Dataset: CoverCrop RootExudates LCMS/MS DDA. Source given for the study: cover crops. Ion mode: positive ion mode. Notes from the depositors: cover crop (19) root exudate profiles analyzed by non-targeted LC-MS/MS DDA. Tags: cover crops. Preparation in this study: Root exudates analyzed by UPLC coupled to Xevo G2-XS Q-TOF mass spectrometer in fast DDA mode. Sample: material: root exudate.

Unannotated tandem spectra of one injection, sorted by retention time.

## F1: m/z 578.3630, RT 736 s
69.067 (55), 81.070 (33), 193.118 (33), 208.144 (35), 240.249 (85), 301.075 (100), 413.241 (43), 479.326 (43), 507.365 (60), 511.167 (52)

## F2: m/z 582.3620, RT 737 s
199.157 (46), 305.244 (49), 312.267 (55), 337.297 (100), 402.265 (32), 450.186 (51), 510.057 (31), 514.427 (55), 554.348 (46), 577.381 (60)

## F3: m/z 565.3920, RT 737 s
155.019 (72), 189.072 (53), 301.076 (59), 441.804 (100), 442.813 (56), 443.818 (70), 480.308 (89), 518.409 (56), 524.382 (78), 525.036 (61)

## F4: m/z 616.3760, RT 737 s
229.949 (86), 300.197 (57), 309.295 (57), 352.372 (95), 363.058 (57), 370.256 (60), 476.071 (74), 580.405 (57), 594.043 (69), 610.163 (100)

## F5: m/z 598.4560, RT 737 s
159.115 (52), 163.102 (100), 175.138 (54), 233.091 (56), 250.144 (63), 304.118 (63), 358.136 (58), 453.148 (56), 480.336 (63), 525.820 (69)

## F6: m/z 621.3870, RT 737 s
301.176 (30), 401.273 (17), 443.817 (12), 446.811 (24), 530.756 (13), 562.405 (19), 563.413 (15), 586.437 (14), 603.436 (23), 621.382 (100)

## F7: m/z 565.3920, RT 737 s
147.074 (53), 179.134 (55), 265.148 (41), 277.237 (42), 284.135 (60), 325.147 (42), 359.935 (59), 441.801 (100), 442.804 (41), 493.368 (47)

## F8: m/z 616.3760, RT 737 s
299.024 (44), 386.348 (47), 391.223 (61), 423.361 (100), 488.234 (59), 498.128 (66), 571.540 (49), 579.343 (46), 588.383 (71), 597.340 (93)

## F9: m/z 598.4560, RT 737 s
59.065 (73), 161.118 (38), 171.128 (89), 282.213 (68), 379.251 (45), 385.237 (35), 399.186 (32), 434.477 (100), 481.387 (36), 571.334 (34)

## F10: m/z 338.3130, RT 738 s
83.089 (3), 141.997 (2), 149.050 (2), 153.133 (4), 256.264 (100), 256.274 (29), 257.269 (8)

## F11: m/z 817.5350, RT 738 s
85.032 (3), 175.102 (3), 296.140 (2), 356.088 (3), 511.296 (3), 710.955 (4), 749.521 (6), 772.532 (2), 772.577 (2), 817.537 (100)

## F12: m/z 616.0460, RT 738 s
143.108 (65), 207.127 (100), 217.052 (81), 281.229 (60), 326.239 (79), 417.244 (92), 574.345 (65), 582.356 (77), 583.400 (69), 597.873 (60)

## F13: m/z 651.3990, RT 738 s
204.157 (4), 433.221 (4), 455.239 (4), 465.352 (4), 477.325 (5), 490.207 (4), 534.644 (4), 615.318 (6), 617.436 (4), 651.409 (100)

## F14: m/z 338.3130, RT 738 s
116.105 (2), 221.158 (3), 256.265 (100), 257.270 (20), 338.311 (2)

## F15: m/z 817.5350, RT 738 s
89.064 (5), 90.069 (4), 270.283 (2), 374.220 (2), 553.194 (2), 665.422 (3), 727.558 (3), 749.495 (3), 750.557 (4), 817.546 (100)

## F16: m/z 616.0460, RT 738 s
200.144 (85), 217.155 (63), 233.809 (67), 405.165 (96), 440.348 (61), 476.345 (74), 512.797 (70), 580.522 (100), 585.870 (63), 596.737 (61)

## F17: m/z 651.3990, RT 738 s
151.149 (11), 422.138 (14), 423.184 (12), 505.343 (16), 519.352 (14), 519.373 (35), 521.381 (11), 615.485 (22), 634.503 (12), 651.401 (100)

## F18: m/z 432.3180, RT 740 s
163.078 (76), 182.158 (95), 287.148 (68), 346.126 (100), 351.273 (92), 369.362 (87), 375.206 (87), 391.319 (82), 392.122 (71), 397.325 (84)

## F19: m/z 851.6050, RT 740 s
424.192 (2), 528.181 (2), 540.269 (2), 687.493 (2), 726.261 (2), 767.424 (2), 768.941 (2), 817.552 (2), 824.551 (2), 851.615 (100)

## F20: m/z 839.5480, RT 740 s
176.097 (11), 397.394 (8), 409.278 (7), 567.263 (11), 610.863 (22), 616.743 (8), 721.336 (7), 737.263 (7), 797.510 (9), 839.559 (100)

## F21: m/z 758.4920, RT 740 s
117.091 (65), 184.068 (94), 184.085 (82), 189.113 (51), 303.074 (54), 501.359 (52), 615.524 (62), 617.146 (58), 666.288 (100), 683.540 (49)

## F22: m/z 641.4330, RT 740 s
317.129 (90), 349.310 (78), 399.129 (65), 418.217 (67), 495.430 (65), 595.343 (69), 601.280 (67), 601.306 (92), 605.462 (92), 612.913 (100)

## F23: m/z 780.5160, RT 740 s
197.121 (20), 294.133 (35), 305.197 (24), 345.132 (17), 583.873 (15), 594.312 (29), 672.331 (26), 684.518 (16), 773.104 (32), 780.508 (100)

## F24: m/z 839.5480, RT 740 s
196.123 (4), 233.029 (3), 273.694 (2), 493.062 (3), 526.092 (3), 571.309 (4), 639.987 (3), 687.303 (3), 800.228 (3), 839.554 (100)

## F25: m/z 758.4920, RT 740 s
104.112 (34), 166.041 (15), 184.073 (100), 349.985 (41), 367.743 (13), 633.380 (14), 680.251 (16), 683.404 (18), 716.430 (28), 723.481 (24)

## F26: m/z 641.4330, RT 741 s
133.083 (34), 195.048 (35), 501.371 (27), 518.326 (86), 529.348 (41), 559.344 (40), 579.385 (26), 581.343 (35), 612.410 (100), 612.920 (52)

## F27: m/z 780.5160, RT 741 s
391.199 (14), 426.514 (10), 483.232 (8), 535.437 (17), 593.390 (10), 695.206 (14), 712.444 (11), 736.506 (10), 741.264 (12), 780.517 (100)

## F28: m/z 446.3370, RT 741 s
138.093 (36), 151.099 (33), 175.143 (36), 181.060 (40), 197.094 (45), 221.236 (33), 281.216 (58), 405.275 (100), 405.294 (56), 431.257 (33)

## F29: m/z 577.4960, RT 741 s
95.084 (77), 141.158 (50), 144.102 (47), 221.172 (52), 238.178 (45), 281.193 (100), 363.259 (64), 377.278 (55), 446.152 (44), 559.453 (44)

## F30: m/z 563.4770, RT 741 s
83.087 (39), 109.110 (55), 121.101 (79), 139.152 (29), 151.151 (52), 187.102 (52), 291.186 (45), 433.286 (55), 441.806 (100), 450.932 (32)

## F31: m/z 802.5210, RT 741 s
416.207 (5), 458.299 (5), 520.180 (11), 580.006 (6), 583.204 (5), 619.463 (9), 620.977 (5), 649.375 (5), 742.537 (7), 802.530 (100)

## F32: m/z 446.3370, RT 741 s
87.070 (53), 107.095 (100), 187.113 (45), 288.203 (50), 324.984 (53), 339.311 (42), 348.146 (47), 400.346 (58), 405.215 (67), 407.205 (39)

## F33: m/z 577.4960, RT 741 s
55.057 (95), 145.126 (100), 164.031 (70), 172.146 (81), 265.257 (81), 281.211 (80), 295.126 (83), 388.319 (58), 545.373 (61), 548.425 (62)

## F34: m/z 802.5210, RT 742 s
117.092 (45), 227.172 (39), 312.197 (40), 660.913 (84), 701.447 (46), 714.363 (83), 741.974 (100), 744.822 (39), 763.302 (38), 793.574 (45)

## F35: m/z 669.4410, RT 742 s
238.176 (100), 309.196 (53), 311.294 (66), 334.244 (62), 398.212 (56), 418.378 (47), 428.321 (54), 469.360 (74), 523.416 (60), 537.426 (75)

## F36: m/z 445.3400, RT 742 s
111.044 (38), 229.201 (35), 268.261 (34), 274.216 (32), 361.108 (85), 361.267 (35), 404.365 (43), 405.230 (100), 428.422 (35), 429.246 (32)

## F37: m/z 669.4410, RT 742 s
273.170 (85), 315.297 (44), 428.343 (73), 471.359 (66), 524.346 (100), 536.450 (45), 574.810 (45), 579.303 (49), 635.318 (37), 645.099 (64)

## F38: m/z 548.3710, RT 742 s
131.112 (54), 172.138 (39), 222.109 (80), 223.123 (72), 253.258 (68), 337.244 (89), 433.408 (44), 436.093 (39), 507.539 (44), 527.371 (100)

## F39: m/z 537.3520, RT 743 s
124.077 (100), 133.087 (39), 218.125 (57), 224.158 (59), 225.159 (54), 225.185 (58), 391.197 (43), 437.145 (43), 496.238 (71), 496.326 (61)

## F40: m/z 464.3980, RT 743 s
155.045 (9), 205.056 (8), 301.300 (14), 360.308 (8), 375.215 (6), 406.278 (100), 406.306 (10), 407.292 (20), 423.272 (18), 423.289 (7)

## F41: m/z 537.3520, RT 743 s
96.083 (21), 147.073 (24), 224.166 (100), 225.169 (23), 235.101 (47), 253.104 (28), 326.308 (32), 407.286 (25), 414.804 (23), 497.297 (24)

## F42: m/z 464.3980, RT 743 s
201.023 (13), 207.134 (14), 225.042 (16), 235.001 (21), 266.223 (14), 341.198 (27), 342.196 (13), 406.275 (100), 423.266 (18), 425.317 (38)

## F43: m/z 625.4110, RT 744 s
83.077 (44), 162.096 (48), 229.142 (45), 230.755 (40), 370.319 (66), 504.187 (44), 561.352 (73), 569.337 (56), 588.448 (100), 603.367 (42)

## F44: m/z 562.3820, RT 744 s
83.091 (70), 95.084 (100), 109.104 (68), 251.126 (62), 289.119 (55), 299.277 (69), 307.150 (61), 453.303 (57), 517.227 (73), 517.308 (85)

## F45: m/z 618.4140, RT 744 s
109.105 (100), 133.103 (70), 198.189 (64), 298.143 (58), 353.137 (61), 401.760 (52), 470.175 (51), 519.348 (84), 559.013 (55), 582.422 (58)

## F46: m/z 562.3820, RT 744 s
107.088 (58), 109.100 (35), 123.126 (56), 236.123 (100), 236.136 (78), 251.132 (58), 439.814 (45), 457.314 (45), 516.381 (72), 521.318 (45)

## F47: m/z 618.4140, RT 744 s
103.078 (100), 164.107 (49), 273.158 (90), 478.197 (52), 518.367 (49), 553.521 (51), 556.373 (69), 577.297 (46), 577.411 (92), 601.485 (48)

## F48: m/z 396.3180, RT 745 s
72.046 (2), 83.093 (2), 100.040 (85), 101.024 (3), 101.046 (2), 101.056 (2), 182.118 (100), 183.124 (6), 200.126 (3)

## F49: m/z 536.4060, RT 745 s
124.071 (13), 142.104 (11), 210.156 (15), 224.163 (100), 224.173 (35), 362.344 (25), 413.800 (16), 462.285 (11), 499.368 (12), 518.326 (11)

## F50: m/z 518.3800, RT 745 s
205.106 (3), 250.141 (5), 301.140 (8), 301.153 (12), 419.242 (5), 435.264 (9), 463.281 (7), 472.379 (5), 501.384 (5), 518.383 (100)

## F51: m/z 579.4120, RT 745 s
187.157 (20), 313.275 (30), 315.976 (52), 351.255 (20), 399.319 (39), 534.307 (20), 538.436 (19), 544.430 (100), 561.242 (19), 562.249 (22)

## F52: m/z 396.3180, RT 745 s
71.086 (2), 83.086 (3), 100.040 (75), 101.023 (3), 101.044 (2), 182.117 (100), 182.129 (18), 183.123 (6)

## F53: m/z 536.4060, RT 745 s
124.085 (38), 142.087 (100), 210.150 (55), 224.160 (90), 224.172 (70), 225.167 (53), 362.345 (49), 365.371 (34), 414.823 (42), 495.349 (38)

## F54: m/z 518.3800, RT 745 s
210.184 (20), 240.061 (10), 250.143 (23), 259.164 (11), 301.145 (19), 376.188 (14), 478.271 (10), 478.344 (10), 478.359 (13), 518.385 (100)

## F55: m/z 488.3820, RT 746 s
141.132 (66), 224.140 (79), 253.142 (100), 263.159 (71), 265.080 (71), 289.085 (72), 320.237 (62), 360.285 (71), 361.141 (67), 447.266 (59)

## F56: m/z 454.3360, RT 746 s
121.072 (48), 168.118 (93), 181.108 (35), 211.101 (32), 413.275 (43), 413.293 (100), 414.238 (36), 414.288 (71), 414.301 (37), 454.336 (48)

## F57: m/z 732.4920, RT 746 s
173.119 (67), 173.126 (65), 234.157 (68), 243.171 (71), 251.045 (100), 385.232 (48), 387.221 (57), 485.382 (49), 505.345 (91), 699.030 (68)

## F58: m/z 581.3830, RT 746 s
157.092 (46), 269.108 (31), 291.131 (40), 293.219 (31), 294.246 (47), 518.438 (34), 545.439 (100), 545.458 (63), 566.342 (44), 575.365 (46)

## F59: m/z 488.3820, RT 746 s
168.074 (61), 182.071 (74), 209.077 (51), 221.153 (51), 238.126 (100), 267.133 (56), 377.125 (56), 377.213 (71), 401.343 (60), 453.339 (90)

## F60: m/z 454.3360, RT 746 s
175.120 (17), 199.018 (18), 329.134 (21), 413.131 (30), 413.216 (23), 413.264 (22), 413.283 (100), 413.308 (54), 415.281 (48), 454.334 (46)
